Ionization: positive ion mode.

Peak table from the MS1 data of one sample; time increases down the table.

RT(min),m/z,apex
8.86,101.503,6.5e0
8.87,145.932,1.5e1
8.88,275.201,2.5e1
8.90,111.985,2.3e1
8.90,158.002,2.6e1
8.90,117.963,1.1e1
8.90,137.977,8.4e0
8.91,139.985,2.3e1
8.91,159.971,1.1e1
8.91,176.974,7.2e0
8.92,182.984,1.7e1
8.93,288.289,1.0e1
8.94,112.961,1.8e1
8.94,114.968,1.2e1
8.94,112.517,6.1e0
8.96,113.018,9.2e0
8.96,258.890,9.1e0
8.96,102.019,1.9e1
8.97,165.990,7.1e0
9.00,140.951,6.7e0
9.01,186.954,4.1e1
9.01,154.995,1.8e1
9.01,303.884,8.1e0
9.01,140.997,1.2e1
9.02,130.969,5.3e1
9.03,159.971,1.5e1
9.03,451.153,6.1e0
9.05,186.958,5.3e1
9.06,158.002,2.5e1
9.06,111.981,2.1e1
9.06,112.962,1.6e1
9.07,130.967,5.3e1
9.07,184.982,1.5e1
9.09,163.076,8.1e0
9.10,369.171,4.7e1
9.10,488.264,1.8e1
9.10,119.053,1.4e1
9.10,411.174,1.1e1
9.10,102.089,1.1e1
9.10,388.437,6.9e0
9.11,795.326,4.9e1
9.11,489.106,2.8e1
9.11,119.049,1.5e1
9.11,248.013,1.2e1
9.11,129.052,1.1e1
9.11,828.264,1.1e1
9.11,165.988,7.1e0
9.11,129.952,7.1e0
9.12,425.138,5.6e1
9.12,487.099,3.1e1
9.12,441.093,1.0e1
9.12,291.037,8.1e0
9.12,827.274,2.3e1
9.12,389.584,1.0e1
9.12,724.217,9.1e0
9.12,149.022,7.7e0
9.13,405.210,4.3e1
9.13,410.172,3.7e1
9.13,147.064,2.7e1
9.15,100.510,2.0e1
9.15,235.060,6.1e0
9.16,156.968,1.3e1
9.16,491.100,9.1e0
9.18,102.007,6.1e0
9.19,154.995,2.0e1
9.19,288.281,1.5e1
9.21,143.046,9.1e0
9.22,130.009,1.5e1
9.22,111.517,1.2e1
9.23,149.024,6.7e0
9.23,131.969,7.1e0
9.26,105.072,1.0e1
9.28,111.983,2.3e1
9.29,154.991,1.6e1
9.30,143.041,6.2e0
9.34,171.989,1.4e1
9.34,275.197,1.0e1
9.34,110.018,3.5e1
9.34,169.978,1.8e1
9.34,149.955,6.1e0
9.36,113.014,1.1e1
9.37,154.995,1.5e1
9.38,112.961,1.4e1
9.39,144.980,1.3e1
9.39,102.011,9.1e0
9.40,186.958,4.4e1
9.41,139.988,2.8e1
9.41,114.971,1.1e1
9.42,176.974,8.1e0
9.43,147.964,6.1e0
9.44,154.997,2.3e1
9.44,288.289,6.6e0
9.45,141.960,5.3e1
9.45,169.981,1.6e1
9.45,140.998,1.3e1
9.45,112.517,1.3e1
9.45,140.961,7.1e0
9.45,159.960,1.3e1
9.45,143.039,1.0e1
9.45,387.173,8.1e0
9.46,241.886,2.3e1
9.48,145.927,1.0e1
9.50,158.002,3.1e1
9.50,115.969,2.2e1
9.50,243.886,7.7e0
9.51,156.980,1.2e1
9.52,169.980,1.5e1
9.53,130.968,4.5e1
9.56,112.521,1.0e1
9.56,149.958,7.1e0
9.56,115.965,2.4e1
9.56,130.010,1.8e1
9.57,143.962,1.5e1
9.57,102.090,8.8e0
9.58,159.969,1.3e1
9.60,113.014,1.1e1
9.61,139.985,2.6e1
9.61,303.882,1.2e1
9.61,112.516,1.0e1
9.62,130.010,1.7e1
9.62,113.019,1.2e1
9.65,100.014,1.0e1
9.65,139.028,9.0e0
9.66,158.003,3.3e1
9.67,186.958,3.8e1
9.67,143.960,1.8e1
9.67,110.521,6.1e0
9.69,112.519,8.2e0
9.69,243.890,8.1e0
9.70,139.990,3.1e1
9.70,143.038,1.0e1
9.70,194.121,9.1e0
9.70,236.936,7.1e0
9.71,158.007,2.4e1
9.71,275.199,2.0e1
9.71,117.934,7.2e0
9.73,184.990,1.7e1
9.74,125.963,8.1e0
9.74,139.027,7.1e0
9.75,145.939,1.4e1
9.75,333.203,6.1e0
9.76,130.006,1.4e1
9.79,102.011,1.6e1
9.80,112.962,2.1e1
9.83,126.957,7.1e0
9.84,143.960,2.1e1
9.85,182.980,1.5e1
9.85,171.990,9.1e0
9.86,159.967,1.2e1
9.88,154.990,2.4e1
9.88,184.985,1.9e1
9.88,140.994,1.0e1
9.89,102.088,7.8e0
9.89,183.078,2.7e1
9.90,169.980,1.4e1
9.91,140.954,6.7e0
9.92,158.004,2.5e1
9.92,115.966,2.4e1
9.94,145.932,8.1e0
9.95,130.969,4.7e1
9.95,100.509,2.6e1
9.95,184.985,2.1e1
9.95,111.521,2.0e1
9.96,158.007,3.0e1
9.98,115.971,1.7e1
10.00,112.518,1.2e1
10.02,111.521,2.4e1
10.02,113.014,1.4e1
10.02,116.975,7.1e0
10.04,111.985,2.5e1
10.04,130.007,1.5e1
10.05,117.968,7.1e0
10.05,258.894,9.1e0
10.05,139.020,7.1e0
10.06,140.995,1.4e1
10.06,117.960,1.1e1
10.06,113.012,1.1e1
10.07,415.206,3.9e1
10.07,128.950,3.5e1
10.07,124.959,6.1e0
10.08,460.268,4.1e1
10.08,143.960,1.9e1
10.08,130.012,1.4e1
10.08,200.994,8.1e0
10.08,153.985,7.1e0
10.09,112.958,1.4e1
10.10,101.070,9.1e0
10.11,145.929,1.0e1
10.12,115.964,2.2e1
10.14,139.987,4.2e1
10.15,128.953,4.9e1
10.15,143.966,2.1e1
10.16,139.993,2.1e1
10.16,253.211,8.1e0
10.16,144.976,7.7e0
10.16,157.999,2.0e1
10.16,258.885,1.0e1
10.17,135.116,1.8e1
10.17,112.520,1.7e1
10.17,347.296,8.2e0
